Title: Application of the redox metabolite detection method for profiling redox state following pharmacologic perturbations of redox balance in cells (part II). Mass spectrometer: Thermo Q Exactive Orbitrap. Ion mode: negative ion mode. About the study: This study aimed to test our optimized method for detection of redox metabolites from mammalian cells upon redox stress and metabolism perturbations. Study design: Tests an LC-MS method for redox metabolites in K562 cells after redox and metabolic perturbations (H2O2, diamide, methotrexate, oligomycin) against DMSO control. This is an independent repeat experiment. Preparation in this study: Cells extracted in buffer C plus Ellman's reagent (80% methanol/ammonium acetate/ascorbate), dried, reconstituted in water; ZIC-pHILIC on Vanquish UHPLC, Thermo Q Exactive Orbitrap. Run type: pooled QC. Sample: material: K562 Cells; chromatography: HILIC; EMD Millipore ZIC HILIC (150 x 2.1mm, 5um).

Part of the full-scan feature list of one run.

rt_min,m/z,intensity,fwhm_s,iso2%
1.68,698.562,1.4e5,9,-
1.68,442.257,1.1e5,6,-
1.68,337.312,8.7e4,6,-
1.69,775.504,1.1e6,11,-
1.69,844.576,8.4e5,17,-
1.69,866.561,6.8e5,15,-
1.69,536.505,6.6e5,11,-
1.69,397.227,5.7e5,11,-
1.69,559.365,5.7e5,8,-
1.69,239.060,5.5e5,14,-
1.69,87.725,4.9e5,11,-
1.69,534.489,4.8e5,7,-
1.69,699.500,4.3e5,16,-
1.69,129.056,4.1e5,9,-
1.69,807.600,3.5e5,6,-
1.69,91.177,3.3e5,23,-
1.69,365.343,3.3e5,10,-
1.69,313.079,2.9e5,9,-
1.69,673.437,2.4e5,6,-
1.69,223.028,2.4e5,9,-
1.69,274.125,2.3e5,9,-
1.69,327.233,2.2e5,11,-
1.69,388.156,2.2e5,14,-
1.69,303.233,2.1e5,6,-
1.69,874.624,2.0e5,9,-
1.69,465.290,1.7e5,6,-
1.69,588.400,1.6e5,6,-
1.69,485.279,1.5e5,6,-
1.69,603.354,1.5e5,6,-
1.69,467.305,1.4e5,4,-
1.69,469.284,1.2e5,6,-
1.69,463.343,1.1e5,4,-
1.69,698.517,1.0e5,23,-
1.69,295.228,1.0e5,4,-
1.69,559.329,9.9e4,4,-
1.69,538.511,9.7e4,4,-
1.69,697.484,8.8e4,9,-
1.69,307.264,7.8e4,4,-
1.71,293.178,1.0e6,18,-
1.71,269.249,4.9e5,14,-
1.71,336.327,4.6e5,12,-
1.71,673.485,3.5e5,33,-
1.71,388.253,2.6e5,8,-
1.71,587.396,2.4e5,9,-
1.73,742.543,9.7e5,23,-
1.73,91.022,9.3e5,79,-
1.73,842.562,7.9e5,19,-
1.73,716.527,6.1e5,38,-
1.73,761.550,5.7e5,23,-
1.73,73.030,5.4e5,60,-
1.73,279.233,5.0e5,13,-
1.73,804.580,5.0e5,34,-
1.73,806.559,4.6e5,21,-
1.73,644.601,3.5e5,8,-
1.73,509.288,2.8e5,8,-
1.73,88.063,2.4e5,11,-
1.73,293.143,2.3e5,4,-
1.73,426.968,2.1e5,3,-
1.73,289.024,1.6e5,11,-
1.75,616.473,2.4e5,19,-
1.75,369.981,2.0e5,5,-
1.76,349.009,1.0e6,9,-
1.76,422.967,9.6e5,9,-
1.76,378.982,7.7e5,8,-
1.76,276.987,6.7e5,8,-
1.76,297.153,4.8e5,12,-
1.76,297.244,4.2e5,13,-
1.76,299.259,4.1e5,11,-
1.76,151.981,3.8e5,11,-
1.76,671.467,3.6e5,12,-
1.76,259.111,3.5e5,8,-
1.76,259.985,3.2e5,12,-
1.76,91.176,3.0e5,13,-
1.76,776.549,2.9e5,8,-
1.76,441.253,2.7e5,17,-
1.76,88.062,1.9e5,13,-
1.76,257.990,1.8e5,8,-
1.76,242.006,1.8e5,4,-
1.76,340.204,1.8e5,15,-
1.76,351.004,1.7e5,8,-
1.78,224.002,4.9e5,9,-
1.80,180.013,1.0e6,11,-
1.80,440.953,9.1e5,8,-
1.80,260.992,8.0e5,11,-
1.80,275.980,7.4e5,9,-
1.80,806.596,6.9e5,45,-
1.80,305.019,5.5e5,6,-
1.80,271.228,4.9e5,10,-
1.80,849.006,4.5e5,11,-
1.80,291.124,4.4e5,13,-
1.80,267.233,3.5e5,7,-
1.80,382.999,2.7e5,6,-
1.80,334.982,2.6e5,9,-
1.80,645.452,2.5e5,15,-
1.80,872.605,2.4e5,15,-
1.80,225.186,2.2e5,6,-
1.80,294.180,2.1e5,6,-
1.80,264.161,1.8e5,6,-
1.80,269.212,1.7e5,13,-
1.82,393.023,8.9e5,9,-
1.82,391.025,7.8e5,10,-
1.82,481.039,2.8e5,8,-
1.82,265.029,2.6e5,11,-
1.82,322.998,2.5e5,12,-
1.82,426.987,1.8e5,7,-
1.84,317.990,1.0e6,8,-
1.84,422.973,5.8e5,11,-
1.84,290.991,4.9e5,10,-
1.84,343.261,3.2e5,10,-
1.84,522.284,3.1e5,15,-
1.84,123.999,2.9e5,8,-
1.84,350.016,2.8e5,11,-
1.84,291.626,2.8e5,7,-
1.84,167.005,2.7e5,8,-
1.84,251.013,2.1e5,8,-
1.84,524.300,2.1e5,11,-
1.84,522.921,2.0e5,13,-
1.84,288.016,2.0e5,12,-
1.84,337.013,1.9e5,8,-
1.84,277.145,1.8e5,7,-
1.84,630.343,1.8e5,4,-
1.84,420.034,1.7e5,6,-
1.84,506.979,1.6e5,4,-
1.84,336.001,1.4e5,5,-
1.85,508.906,2.2e5,7,-
1.85,377.010,1.6e5,4,-
1.85,599.321,1.5e5,15,-
1.87,584.359,1.0e6,15,-
1.87,456.973,9.8e5,9,-
1.87,349.977,6.3e5,9,-
1.87,478.294,4.3e5,13,-
1.87,213.186,2.7e5,8,-
1.87,457.237,2.7e5,8,-
1.87,332.975,2.7e5,8,-
1.87,349.203,1.2e5,4,-
1.87,672.499,1.0e5,18,-
1.87,407.222,9.1e4,6,-
1.89,354.102,2.9e5,8,-
1.89,293.645,7.4e4,13,-
1.91,185.155,5.9e5,8,-
1.91,436.284,4.9e5,18,-
1.91,639.902,4.4e5,11,-
1.91,409.237,3.9e5,15,-
1.91,458.969,3.8e5,8,-
1.91,365.118,3.8e5,6,-
1.91,367.065,3.1e5,11,-
1.91,452.279,2.9e5,17,-
1.91,329.234,2.8e5,10,-
1.91,320.102,2.7e5,9,-
1.91,551.957,2.3e5,8,-
1.91,542.346,2.2e5,11,-
1.91,239.140,1.5e5,4,-
1.91,332.985,1.3e5,11,-
1.91,313.239,1.3e5,6,-
1.91,540.331,1.1e5,5,-
1.91,249.150,1.1e5,6,-
1.91,503.974,9.5e4,9,-
1.94,258.008,6.2e5,6,-
1.94,435.253,4.0e5,15,-
1.94,350.985,3.7e5,6,-
1.94,376.973,3.3e5,5,-
1.94,281.060,2.9e5,4,-
1.94,251.483,2.8e5,8,-
1.94,457.976,2.6e5,6,-
1.94,236.484,2.1e5,9,-
1.94,433.237,2.0e5,8,-
1.94,483.170,1.7e5,8,-
1.94,604.328,1.3e5,6,-
1.94,464.315,1.3e5,17,-
1.94,515.991,1.2e5,4,-
1.94,474.134,1.2e5,6,-
1.94,273.133,1.1e5,6,-
1.94,501.216,9.9e4,4,-
1.94,334.971,9.6e4,6,-
1.96,354.962,6.0e5,8,-
1.96,249.032,1.9e5,6,-
1.98,333.593,6.6e5,8,-
1.98,849.610,5.3e5,36,-
1.98,480.310,5.2e5,16,-
1.98,757.100,4.8e5,11,-
1.98,874.623,2.8e5,30,-
1.98,332.932,2.8e5,8,-
1.98,597.306,2.7e5,17,-
1.98,191.979,2.6e5,8,-
1.98,333.159,2.5e5,6,-
1.98,544.180,2.4e5,8,-
1.98,870.591,2.3e5,17,-
1.98,530.070,1.7e5,8,-
2.00,356.959,3.0e5,10,-
2.01,255.114,8.8e5,9,-
2.01,229.959,7.6e5,8,-
2.01,355.074,7.0e5,11,-
2.01,195.103,6.8e5,8,-
2.01,74.005,6.8e5,11,-
2.01,83.274,5.3e5,8,-
2.01,230.997,4.3e5,7,-
2.01,700.533,3.9e5,32,-
2.01,212.012,3.0e5,6,-
2.01,554.312,2.8e5,13,-
2.01,744.557,2.3e5,54,-
